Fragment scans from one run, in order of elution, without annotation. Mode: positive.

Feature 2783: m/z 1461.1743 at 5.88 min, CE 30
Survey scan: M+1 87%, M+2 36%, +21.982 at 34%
strong (>30%): 184.0734
medium (5-30%): 86.0965 759.6408

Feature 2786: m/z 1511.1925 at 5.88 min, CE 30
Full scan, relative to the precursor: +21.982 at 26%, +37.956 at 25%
strong (>30%): 184.0734
medium (5-30%): 86.0964 759.6373
weak (<5%): 304.2183

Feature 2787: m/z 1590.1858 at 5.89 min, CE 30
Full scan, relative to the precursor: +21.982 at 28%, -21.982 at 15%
strong (>30%): 184.0734
medium (5-30%): 86.0964 304.2134 838.6285 839.6385

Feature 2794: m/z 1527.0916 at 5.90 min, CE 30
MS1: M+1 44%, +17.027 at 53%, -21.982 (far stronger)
strong (>30%): 120.9660 164.0086 184.0733 731.4989 732.5081 774.5412 775.5451
medium (5-30%): 145.9977 304.2271 307.2986 463.2213 633.5225 634.5253 712.3407 1154.0812
weak (<5%): 76.9484 95.0855 108.6047 114.1920 160.0040 251.2533 288.1106 325.3355 604.1318 810.4358

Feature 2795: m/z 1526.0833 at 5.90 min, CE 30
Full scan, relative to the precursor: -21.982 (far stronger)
strong (>30%): 774.5401
medium (5-30%): 120.9661 164.0080 184.0737 304.2048 463.2233 631.5572 633.5210 731.5018
weak (<5%): 95.0855 630.5530

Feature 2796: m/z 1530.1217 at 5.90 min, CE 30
strong (>30%): 184.0736 361.2739 387.2895 392.2928
medium (5-30%): 79.0542 81.0699 91.0545 93.0703 95.0856 97.0651 105.0700 107.0855 109.1010 119.0856 121.1011 131.0856 133.1013 135.1169 294.3143 304.1989 307.3004 611.5388 637.5568 752.5558 778.5756
weak (<5%): 83.0858 86.0962 117.0697 203.1800 389.3045 712.4011

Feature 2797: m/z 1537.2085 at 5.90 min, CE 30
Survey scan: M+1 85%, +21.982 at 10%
strong (>30%): 184.0734
medium (5-30%): 86.0965 785.6415
weak (<5%): 124.9998 304.1899

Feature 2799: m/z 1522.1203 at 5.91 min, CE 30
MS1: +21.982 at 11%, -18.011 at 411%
strong (>30%): 629.5502
medium (5-30%): 81.0700 93.0700 95.0856 184.0734 361.2736 392.2922
weak (<5%): 79.0542 91.0542 107.0859 121.1012 294.3163 611.5410 770.5764

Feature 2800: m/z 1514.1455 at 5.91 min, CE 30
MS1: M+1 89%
strong (>30%): 184.0734
medium (5-30%): 86.0965 762.6006 812.6154

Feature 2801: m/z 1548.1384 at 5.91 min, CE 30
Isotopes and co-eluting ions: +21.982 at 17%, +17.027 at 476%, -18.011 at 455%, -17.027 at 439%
strong (>30%): 184.0735 304.2071 629.5481 630.5499 655.5602 796.5151
medium (5-30%): 81.0696 93.0699 95.0854 121.1007 167.9787 237.9423 264.2592 361.2726 387.2876 388.2952 392.2934 411.9118 471.3463 571.2809 656.5679 712.1365 740.3751 797.5226

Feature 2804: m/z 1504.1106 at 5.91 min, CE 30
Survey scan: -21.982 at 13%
strong (>30%): 361.2736 392.2925
medium (5-30%): 79.0542 81.0699 91.0543 93.0699 95.0856 105.0699 119.0856 121.1012 203.1796 294.3158 307.2993 611.5397 752.5573
weak (<5%): 107.0857 109.1012 133.1013 269.2261 484.2845

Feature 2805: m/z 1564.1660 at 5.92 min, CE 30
strong (>30%): 184.0735
medium (5-30%): 86.0964 124.9998 812.6165

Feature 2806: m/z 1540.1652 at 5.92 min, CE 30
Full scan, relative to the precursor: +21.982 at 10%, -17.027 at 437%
strong (>30%): 184.0734
medium (5-30%): 86.0965 629.5522 762.6009 812.6151
weak (<5%): 124.9996

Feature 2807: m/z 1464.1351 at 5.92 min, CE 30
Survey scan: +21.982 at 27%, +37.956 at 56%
strong (>30%): 184.0733
medium (5-30%): 86.0963 762.5996
weak (<5%): 125.0000 304.2267

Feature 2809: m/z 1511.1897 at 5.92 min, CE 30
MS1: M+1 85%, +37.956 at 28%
strong (>30%): 184.0734
medium (5-30%): 86.0965 759.6379

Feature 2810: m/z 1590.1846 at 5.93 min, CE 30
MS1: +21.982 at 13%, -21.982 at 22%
strong (>30%): 184.0734
medium (5-30%): 86.0963 185.0762 304.1969 838.6312 839.6291
weak (<5%): 813.6195

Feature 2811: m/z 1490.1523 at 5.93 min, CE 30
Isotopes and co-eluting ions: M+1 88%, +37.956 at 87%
strong (>30%): 184.0734
medium (5-30%): 86.0965 762.5980
weak (<5%): 304.2003

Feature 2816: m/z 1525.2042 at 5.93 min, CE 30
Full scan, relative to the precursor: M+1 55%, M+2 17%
strong (>30%): 184.0734
medium (5-30%): 86.0964 124.9997 185.0769 762.5998 763.6033 1525.2030

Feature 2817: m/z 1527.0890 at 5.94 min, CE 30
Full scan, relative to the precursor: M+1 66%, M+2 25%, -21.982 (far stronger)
strong (>30%): 184.0735 774.5444 775.5476
medium (5-30%): 86.0967 120.9661 164.0081 185.0770 304.2230 731.4956 732.5034
weak (<5%): 124.9999 304.1856 764.6107

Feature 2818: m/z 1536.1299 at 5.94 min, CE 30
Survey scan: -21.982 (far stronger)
strong (>30%): 146.9817 184.0736 784.5826
medium (5-30%): 86.0965 579.5332 601.5146 725.5097
weak (<5%): 304.2318

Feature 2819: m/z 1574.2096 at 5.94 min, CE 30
strong (>30%): 184.0735
medium (5-30%): 86.0964 762.5980 812.6177 1574.2053
weak (<5%): 124.9997 304.2163

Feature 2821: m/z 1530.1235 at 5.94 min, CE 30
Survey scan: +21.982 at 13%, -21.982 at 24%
strong (>30%): 184.0734
medium (5-30%): 79.0541 81.0698 86.0963 93.0695 95.0853 107.0855 294.3168 304.2119 361.2733 362.2764 387.2888 388.2925 392.2924 393.2943 762.5991

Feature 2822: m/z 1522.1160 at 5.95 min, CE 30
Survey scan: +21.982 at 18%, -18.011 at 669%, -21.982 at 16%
strong (>30%): 184.0734 629.5497
medium (5-30%): 86.0963 304.2121 361.2730 392.2920 762.6017
weak (<5%): 124.9996 185.0769 760.6200 763.5980

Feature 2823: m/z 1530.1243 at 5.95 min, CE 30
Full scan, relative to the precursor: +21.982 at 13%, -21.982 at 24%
strong (>30%): 184.0729 361.2735 387.2894 392.2917
medium (5-30%): 79.0543 81.0700 91.0543 93.0699 95.0852 97.0647 105.0699 107.0855 109.1012 119.0854 121.1018 133.1004 203.1796 294.3157 304.1936 307.2990 418.3074 611.5366 637.5557 752.5526 778.5738
weak (<5%): 117.0697

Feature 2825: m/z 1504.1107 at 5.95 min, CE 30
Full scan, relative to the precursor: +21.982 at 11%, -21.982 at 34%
strong (>30%): 361.2735 392.2922
medium (5-30%): 79.0543 81.0700 91.0542 93.0700 95.0856 105.0703 107.0857 119.0853 121.1011 133.1013 203.1799 294.3161 307.2996 611.5394 752.5567
weak (<5%): 109.1008 135.1166 269.2260 484.2802

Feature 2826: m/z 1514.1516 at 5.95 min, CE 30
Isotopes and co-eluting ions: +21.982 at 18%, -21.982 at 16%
strong (>30%): 184.0734
medium (5-30%): 86.0965 762.6006

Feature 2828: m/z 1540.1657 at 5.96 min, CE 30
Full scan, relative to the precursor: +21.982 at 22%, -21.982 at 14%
strong (>30%): 184.0734
medium (5-30%): 86.0964 762.6007 788.6173
weak (<5%): 125.0001

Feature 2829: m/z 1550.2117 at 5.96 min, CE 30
strong (>30%): 184.0733
medium (5-30%): 86.0964 124.9999 185.0767
weak (<5%): 762.6008 763.6042 789.6180

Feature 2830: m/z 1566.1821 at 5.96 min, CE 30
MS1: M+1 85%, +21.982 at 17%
strong (>30%): 184.0734
medium (5-30%): 86.0964 124.9997 304.2258 788.6172

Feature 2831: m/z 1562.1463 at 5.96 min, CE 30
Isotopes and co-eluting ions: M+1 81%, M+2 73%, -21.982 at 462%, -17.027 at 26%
strong (>30%): 86.0963 146.9817 184.0735 784.5799 810.5987
medium (5-30%): 71.0731 95.0854 97.1014 163.6804 185.0772 304.1888 304.2292 579.5311 601.5148 605.5475 627.5273 710.7488 725.5135 751.5263
weak (<5%): 106.3725 109.1010 120.8136 169.1734 175.3135 487.2293 755.6329 893.0388

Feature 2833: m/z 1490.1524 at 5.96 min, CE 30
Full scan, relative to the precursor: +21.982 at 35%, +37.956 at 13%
strong (>30%): 184.0733
medium (5-30%): 86.0964 762.6006

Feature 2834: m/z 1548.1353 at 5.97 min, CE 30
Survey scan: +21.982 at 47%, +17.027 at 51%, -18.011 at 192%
strong (>30%): 184.0734
medium (5-30%): 86.0964 146.9818 655.5663
weak (<5%): 124.9999 185.0766 304.2267 629.5488 784.5780 796.5234

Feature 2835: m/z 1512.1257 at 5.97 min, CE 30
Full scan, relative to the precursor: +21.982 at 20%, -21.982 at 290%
strong (>30%): 146.9817 184.0735 784.5827
medium (5-30%): 86.0966 304.2164 579.5333 601.5198 725.5140 810.5951

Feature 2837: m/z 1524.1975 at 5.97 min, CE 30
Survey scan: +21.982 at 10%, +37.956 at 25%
strong (>30%): 184.0734
medium (5-30%): 86.0964 124.9999 762.6002 1524.1946

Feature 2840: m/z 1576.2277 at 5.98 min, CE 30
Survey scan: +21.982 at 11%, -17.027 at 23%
strong (>30%): 184.0734
medium (5-30%): 86.0965 124.9999 185.0769 788.6166 789.6207

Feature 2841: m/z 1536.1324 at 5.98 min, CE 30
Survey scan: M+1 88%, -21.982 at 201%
strong (>30%): 86.0965 146.9818 184.0736 784.5839
medium (5-30%): 304.2164 579.5338 601.5148 725.5120
weak (<5%): 228.2220 486.7048 810.6019 1498.8298

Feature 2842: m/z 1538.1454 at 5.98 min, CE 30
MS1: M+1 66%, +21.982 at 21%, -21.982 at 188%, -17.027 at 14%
strong (>30%): 146.9817 184.0733 810.5974
medium (5-30%): 86.0965 304.2219 605.5538 627.5332 725.5084 751.5203 784.5765 785.5837 786.5881
weak (<5%): 80.1808 307.8015 482.2786 747.5355 774.0055 821.6678

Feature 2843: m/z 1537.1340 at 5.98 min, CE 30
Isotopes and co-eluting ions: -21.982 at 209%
strong (>30%): 86.0964 146.9816 184.0730 304.2014 784.5776 785.5870
medium (5-30%): 138.0451 176.3834 179.1937 601.5143 602.5179 710.7265 725.5088 726.5134 833.6459 1485.0262

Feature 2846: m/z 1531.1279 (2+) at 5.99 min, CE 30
strong (>30%): 184.0736 304.1928
medium (5-30%): 70.1639 74.4349 80.0639 149.0714 304.2330 712.7020 968.7441 1793.0695 2868.8032

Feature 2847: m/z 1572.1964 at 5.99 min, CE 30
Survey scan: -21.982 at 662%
strong (>30%): 86.0964 146.9818 184.0734 784.5826 810.5994
medium (5-30%): 71.0733 198.0890 304.1889 304.2293 579.5356 601.5189 605.5502 627.5303 712.8959 725.5023 751.5195 1572.1976

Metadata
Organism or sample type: Homo sapiens
MS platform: Thermo Q Exactive HF hybrid Orbitrap
This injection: time: 6 days; mass range: highmz; genotype: HADHA knockout; treatment: fatty acid supplementation; material: iPSC-derived cardiomyocytes; method: reversed phase C18, positive mode
Title: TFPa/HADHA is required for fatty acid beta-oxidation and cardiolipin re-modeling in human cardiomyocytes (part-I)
